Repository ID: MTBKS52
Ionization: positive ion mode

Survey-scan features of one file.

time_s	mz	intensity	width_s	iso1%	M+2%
963	509.493	4.6e1	6	-	-
963	750.671	1.5e1	3	-	-
964	532.494	7.1e1	3	-	-
964	670.622	6.8e1	7	-	-
964	427.304	3.0e1	3	-	-
965	506.465	5.2e1	7	-	-
965	718.729	3.7e1	4	-	-
965	443.326	3.4e1	6	-	-
965	720.756	2.2e1	6	-	-
965	103.954	1.9e1	6	-	-
965	619.445	1.8e1	5	-	-
966	569.564	8.5e1	4	-	-
966	619.593	8.0e1	5	-	-
966	143.965	7.3e1	8	-	-
966	597.633	7.0e1	6	-	-
966	511.495	5.0e1	7	-	-
967	565.543	7.8e1	4	-	-
967	186.985	7.5e1	8	-	-
967	111.528	4.7e1	5	-	-
967	710.711	2.1e1	4	-	-
968	226.955	7.6e1	4	-	-
968	103.958	3.4e1	6	-	-
969	738.700	3.2e1	5	-	-
969	658.625	8.7e1	4	-	-
969	652.689	7.5e1	3	-	-
969	111.518	5.3e1	5	-	-
970	621.624	8.6e1	8	-	-
970	642.607	7.0e1	5	-	-
970	643.594	3.6e1	4	-	-
970	682.626	3.4e1	5	-	-
970	498.897	3.3e1	3	-	-
970	499.501	3.1e1	6	-	-
971	158.969	5.4e1	4	-	-
971	112.519	3.3e1	3	-	-
971	531.372	2.4e1	4	-	-
971	146.982	5.9e1	5	-	-
971	482.472	5.2e1	5	-	-
971	129.986	2.0e1	3	-	-
972	614.569	6.7e1	4	-	-
972	494.474	5.6e1	5	-	-
972	518.479	5.0e1	4	-	-
972	182.980	8.3e1	3	-	-
972	103.962	2.3e1	6	-	-
973	141.002	4.2e1	6	-	-
973	326.872	2.6e1	3	-	-
973	528.521	5.5e1	5	-	-
973	698.668	4.7e1	4	-	-
973	112.522	3.4e1	8	-	-
974	111.522	5.3e1	9	-	-
974	533.496	3.6e1	6	-	-
974	666.664	8.0e1	6	-	-
974	546.513	7.1e1	2	-	-
975	656.603	6.0e1	6	-	-
975	143.962	5.5e1	3	-	-
975	362.919	2.8e1	4	-	-
975	113.022	3.1e1	4	-	-
976	496.486	7.1e1	6	-	-
976	112.513	2.0e1	4	-	-
976	607.640	5.4e1	3	-	-
977	182.985	7.6e1	5	-	-
977	690.686	6.7e1	7	-	-
977	640.616	5.1e1	4	-	-
977	100.509	4.7e1	11	-	-
977	634.875	2.6e1	5	-	-
977	450.413	1.9e1	5	-	-
978	551.528	7.3e1	5	-	-
978	544.460	3.7e1	5	-	-
979	224.012	2.4e1	4	-	-
979	599.598	4.2e1	4	-	-
980	619.598	7.9e1	4	-	-
980	569.578	5.9e1	7	-	-
980	393.319	1.6e1	3	-	-
980	223.982	3.3e1	5	-	-
980	531.366	2.7e1	9	-	-
981	265.970	5.9e1	12	-	-
981	644.610	8.1e1	6	-	-
981	673.646	5.2e1	5	-	-
981	740.667	2.2e1	5	-	-
982	658.630	8.5e1	8	-	-
983	158.967	6.1e1	10	-	-
983	704.679	5.3e1	3	-	-
983	573.525	4.5e1	4	-	-
983	651.613	4.0e1	4	-	-
983	691.656	3.3e1	4	-	-
984	698.669	4.6e1	5	-	-
984	143.964	3.8e1	4	-	-
984	732.765	3.3e1	5	-	-
984	716.652	3.7e1	4	-	-
984	492.453	3.0e1	5	-	-
984	401.930	2.9e1	4	-	-
984	490.429	2.4e1	4	-	-
985	559.466	3.9e1	5	-	-
985	612.168	2.9e1	6	-	-
985	515.526	1.3e1	5	-	-
986	579.565	8.3e1	2	-	-
986	498.493	7.0e1	7	-	-
986	518.476	4.9e1	4	-	-
986	103.958	3.0e1	13	-	-
986	489.404	1.8e1	4	-	-
986	643.574	4.4e1	4	-	-
986	701.643	3.1e1	4	-	-
987	659.634	4.5e1	4	-	-
987	143.956	3.8e1	5	-	-
987	630.582	8.4e1	5	-	-
987	115.087	4.4e1	10	-	-
987	745.705	2.4e1	5	-	-
987	182.956	1.7e1	4	-	-
988	639.634	4.5e1	4	-	-
988	544.477	4.4e1	3	-	-
988	469.923	3.0e1	6	-	-
988	558.517	5.9e1	4	-	-
988	687.744	1.5e1	4	-	-
989	492.418	1.7e1	4	-	-
989	560.523	8.0e1	3	-	-
989	703.696	3.7e1	4	-	-
989	473.348	2.0e1	5	-	-
990	664.661	7.3e1	5	-	-
990	401.942	2.6e1	4	-	-
990	708.776	2.0e1	5	-	-
990	591.572	7.8e1	10	-	-
990	637.658	5.7e1	4	-	-
990	549.479	4.1e1	2	-	-
990	542.563	4.1e1	3	57	-
990	498.898	3.8e1	5	-	-
990	612.226	1.9e1	4	-	-
990	721.613	1.5e1	4	-	-
991	494.461	4.7e1	7	-	-
991	566.897	4.2e1	6	-	-
991	685.440	3.0e1	7	-	-
991	129.983	2.2e1	5	-	-
991	705.497	5.1e1	4	-	-
992	642.600	7.2e1	5	-	-
992	634.890	3.9e1	4	-	-
992	690.691	6.5e1	4	-	-
992	625.633	5.6e1	4	-	-
993	406.331	8.4e1	3	-	-
993	617.572	7.1e1	6	-	-
993	623.567	4.1e1	5	-	-
993	635.628	7.2e1	5	-	-
993	712.657	2.5e1	6	-	-
994	619.593	8.2e1	8	-	-
994	492.450	3.7e1	3	-	-
994	509.489	3.6e1	4	-	-
994	574.523	8.5e1	4	-	-
994	486.486	2.7e1	7	-	-
994	100.510	1.9e1	3	-	-
995	644.606	8.4e1	5	-	-
995	492.435	3.5e1	4	-	-
995	938.739	1.5e1	4	-	-
995	609.605	8.2e1	3	-	-
995	677.667	5.7e1	5	-	-
995	694.758	3.5e1	4	-	-
995	401.929	3.4e1	4	-	-
995	643.577	2.8e1	5	-	-
996	612.610	5.9e1	4	-	-
996	672.616	5.6e1	5	-	-
996	496.487	5.5e1	4	-	-
996	503.410	2.2e1	4	-	-
996	658.638	7.1e1	7	-	-
997	579.558	8.3e1	5	-	-
997	688.684	7.1e1	3	-	-
997	700.672	5.6e1	3	-	-
997	637.609	6.0e1	4	-	-
998	532.484	6.4e1	4	-	-
998	551.517	6.0e1	5	-	-
998	513.490	3.1e1	3	-	-
998	512.505	7.3e1	4	-	-
999	567.558	6.7e1	7	-	-
999	525.520	5.5e1	7	-	-
999	569.451	2.0e1	4	-	-
999	571.442	2.0e1	3	-	-
999	102.086	3.9e1	10	-	-
1000	593.561	7.4e1	3	-	-
1000	637.643	7.0e1	4	-	-
1001	619.596	8.6e1	3	-	-
1002	635.625	7.3e1	4	-	-
1002	541.532	5.0e1	4	-	-
1002	498.900	6.2e1	6	-	-
1002	736.737	2.7e1	3	-	-
1003	484.496	3.8e1	6	-	-
1003	265.962	6.7e1	6	-	-
1003	362.932	5.9e1	11	-	-
1003	715.692	2.9e1	4	-	-
1004	649.653	6.4e1	7	-	-
1004	542.546	5.4e1	4	-	-
1004	659.607	5.1e1	3	-	-
1005	508.482	6.7e1	5	-	-
1005	102.093	2.6e1	6	-	-
1005	313.226	1.7e1	6	-	-
1006	563.527	8.1e1	6	-	-
1006	445.331	1.6e1	5	-	-
1008	553.551	7.3e1	6	-	-
1008	643.590	3.7e1	4	-	-
1008	637.608	4.4e1	4	-	-
1008	527.509	3.1e1	3	-	-
1009	399.313	5.3e1	6	-	-
1009	454.460	2.4e1	5	-	-
1009	557.091	2.4e1	4	-	-
1009	678.679	7.5e1	3	-	-
1009	591.558	7.0e1	3	-	-
1009	647.611	5.6e1	8	-	-
1010	672.631	7.1e1	9	-	-
1010	544.107	2.6e1	3	-	-
1010	597.607	7.7e1	6	-	-
1010	560.495	7.2e1	7	-	-
1010	362.923	5.4e1	5	-	-
1011	607.588	8.2e1	8	-	-
1011	611.593	6.2e1	5	-	-
1011	673.616	5.0e1	4	-	-
1011	742.725	3.4e1	3	-	-
1011	571.455	2.6e1	4	-	-
1011	103.954	1.8e1	6	-	-
1012	546.506	7.7e1	9	-	-
1012	640.638	5.9e1	5	-	-
1012	547.500	5.9e1	5	-	-
1012	487.365	5.2e1	3	-	-
1012	569.577	5.0e1	3	-	-
1013	586.537	8.4e1	3	-	-
1013	659.632	5.2e1	7	-	-
1013	637.642	5.7e1	3	-	-
1014	469.918	3.8e1	3	-	-
1015	593.582	8.2e1	4	-	-
1015	170.096	1.8e1	5	-	-
1016	498.899	8.3e1	4	-	-
1016	621.625	7.8e1	4	-	-
1016	591.544	7.4e1	8	-	-
1016	535.508	4.4e1	6	-	-
1016	503.402	2.6e1	6	-	-
1016	689.677	3.8e1	5	-	-
1016	569.451	2.2e1	4	-	-
1017	656.610	5.2e1	4	-	-
1019	494.462	5.5e1	8	-	-
1021	146.984	6.3e1	8	-	-
1021	957.588	4.3e1	4	-	-
1021	497.472	3.2e1	7	-	-
1021	466.421	2.5e1	5	-	-
1022	528.534	6.9e1	6	-	-
1022	639.648	6.1e1	3	-	-
1022	541.528	6.8e1	5	-	-
1022	686.639	6.3e1	5	-	-
1022	726.668	3.6e1	6	-	-
1023	647.621	8.4e1	6	-	-
1023	556.558	7.4e1	3	-	-
1023	480.447	4.5e1	6	-	-
1023	744.734	4.3e1	8	-	-
1023	600.543	8.6e1	8	-	-
1023	730.715	5.6e1	4	-	-
1023	518.462	5.0e1	8	-	-
1023	103.957	2.3e1	9	-	-
1024	656.600	8.2e1	5	-	-
1024	537.523	7.9e1	7	-	-
1024	716.695	6.5e1	4	-	-
1024	615.553	5.0e1	5	-	-
1024	401.948	3.9e1	7	-	-
1025	692.701	8.6e1	7	-	-
1025	729.677	3.1e1	6	-	-
1025	627.517	2.2e1	5	-	-
1026	500.506	4.2e1	4	-	-
1026	617.591	7.3e1	4	-	-
1027	619.568	6.8e1	5	-	-
1027	680.449	5.8e1	4	-	-
1027	521.480	5.5e1	6	-	-
1028	514.528	5.8e1	7	-	-
1028	722.680	4.8e1	3	-	-
1028	147.936	2.3e1	4	-	-
1028	569.569	6.1e1	4	-	-
1029	688.408	3.4e1	5	-	-
1029	710.577	7.1e1	4	-	-
1029	738.645	2.3e1	6	-	-
1030	628.577	8.1e1	3	-	-
1030	629.540	4.2e1	4	-	-
1030	697.637	3.3e1	4	-	-
1031	716.696	6.6e1	6	-	-
1031	645.609	7.9e1	6	-	-
1032	563.528	8.5e1	10	-	-
1032	537.515	7.8e1	2	-	-
1032	103.960	3.3e1	7	-	-
1032	569.452	2.7e1	4	-	-
1032	1042.823	2.4e1	4	-	-
1032	656.626	8.0e1	6	-	-
1032	146.985	5.9e1	5	-	-
1032	414.276	2.6e1	5	-	-
1033	661.624	7.8e1	4	-	-
1033	549.524	7.6e1	5	-	-
1033	558.491	6.4e1	4	-	-
1033	482.464	6.1e1	5	-	-
1033	508.480	7.9e1	4	-	-
1033	486.491	5.6e1	6	-	-
1033	587.511	4.5e1	5	-	-
1034	651.632	6.1e1	3	-	-
1034	470.481	3.6e1	6	-	-
1034	601.547	6.0e1	3	-	-
1034	518.467	5.6e1	9	-	-
1035	684.643	7.7e1	5	-	-
1036	600.542	7.6e1	4	-	-
1036	563.522	7.6e1	4	-	-
1036	326.875	3.7e1	4	-	-
1036	575.390	3.1e1	4	-	-
1037	587.531	8.2e1	6	-	-
1037	484.494	5.8e1	4	-	-
1037	530.837	4.2e1	5	-	-
1037	782.741	2.4e1	5	-	-
1037	700.673	7.7e1	5	-	-
1038	528.535	6.0e1	5	-	-
1038	572.525	8.0e1	6	-	-
1040	577.551	8.4e1	4	-	-
1040	974.823	4.8e1	4	-	-
1041	656.619	8.4e1	10	-	-
1041	645.614	7.4e1	4	-	-
1041	469.930	6.9e1	4	-	-
1041	129.991	5.2e1	18	-	-
1041	684.656	7.0e1	3	-	-
1042	673.643	6.2e1	3	-	-
1042	601.529	5.1e1	8	-	-
1042	146.987	4.6e1	3	-	-
1042	698.643	6.1e1	3	-	-
1042	763.539	5.2e1	7	-	-
1042	736.599	2.3e1	4	-	-
1043	715.680	3.0e1	6	-	-
1043	734.801	6.4e1	4	-	-
1044	546.501	8.5e1	3	-	-
1044	838.834	6.9e1	7	-	-
1044	468.440	3.2e1	4	-	-
1045	577.554	8.5e1	3	-	-
1045	670.641	8.4e1	4	-	-
1045	663.644	7.9e1	5	-	-
1045	605.876	3.6e1	5	-	-
1045	102.091	3.4e1	8	-	-
1045	563.535	7.9e1	5	-	-
1045	482.474	6.0e1	7	-	-
1045	639.636	6.0e1	2	-	-
1046	561.511	6.0e1	3	-	-
1046	530.820	2.6e1	3	-	-
1046	619.411	2.2e1	4	-	-
1048	484.483	5.0e1	5	-	-
1048	487.358	5.3e1	6	-	-
1048	504.432	3.9e1	4	-	-
1048	502.437	3.1e1	6	-	-
1050	654.578	4.2e1	6	-	-
1050	326.876	2.6e1	4	-	-
1050	454.462	2.4e1	5	-	-
1050	627.531	4.0e1	7	-	-
1051	539.539	7.8e1	5	-	-
1051	581.584	8.6e1	3	-	-
1051	605.916	7.5e1	4	-	-
1052	490.443	3.2e1	5	-	-
1052	631.584	6.5e1	5	-	-
1053	129.990	5.5e1	7	-	-
1053	480.458	4.4e1	5	-	-
1053	605.589	8.4e1	7	-	-
1053	519.466	4.9e1	9	-	-
1053	102.093	2.5e1	8	-	-
1054	600.543	8.2e1	6	-	-
1054	518.468	5.9e1	2	-	-
1054	401.937	5.5e1	5	-	-
1054	515.414	3.0e1	4	-	-
1054	525.511	5.3e1	3	-	-
1055	547.490	6.3e1	4	-	-
1056	685.439	7.4e1	7	-	-
1057	730.716	4.1e1	4	-	-
1057	673.902	7.1e1	5	-	-
1058	663.630	7.0e1	4	-	-
1058	653.644	5.4e1	4	-	-
1058	494.472	4.7e1	5	-	-
1059	945.835	7.4e1	3	-	-
1059	741.886	7.9e1	5	-	-
1060	605.908	7.8e1	7	-	-
1060	1149.787	7.3e1	5	-	-
1060	522.499	8.4e1	4	-	-
1060	714.693	4.3e1	4	-	-
1061	563.520	5.4e1	3	-	-
1062	621.607	8.6e1	4	-	-
1063	586.530	6.6e1	6	-	-
1063	651.636	6.2e1	4	-	-
1063	708.797	3.1e1	4	-	-
1064	589.546	6.4e1	4	-	-
1064	546.494	7.1e1	5	-	-
1065	673.882	8.3e1	5	-	-
1065	702.672	5.4e1	6	-	-
1065	560.490	6.6e1	4	-	-
1066	563.513	7.0e1	3	-	-
1066	591.553	7.0e1	7	-	-
1066	556.557	6.6e1	4	-	-
1066	480.466	3.7e1	5	-	-
1068	680.681	6.5e1	4	-	-
1070	264.887	4.3e1	3	-	-
1071	148.476	3.8e1	4	-	-
1071	169.978	7.8e1	8	-	-
1071	109.022	4.9e1	4	-	-
1072	363.792	6.3e1	4	-	-
1072	288.912	4.8e1	5	-	-
1072	180.989	5.4e1	7	-	-
1074	112.963	3.5e1	7	-	-
1074	320.883	4.0e1	4	-	-
1074	117.927	1.4e1	3	-	-
1075	363.799	4.8e1	4	-	-
1076	451.793	4.8e1	7	-	-
1076	500.763	2.7e1	4	-	-
1077	457.784	2.5e1	3	-	-
1077	384.837	2.3e1	3	-	-
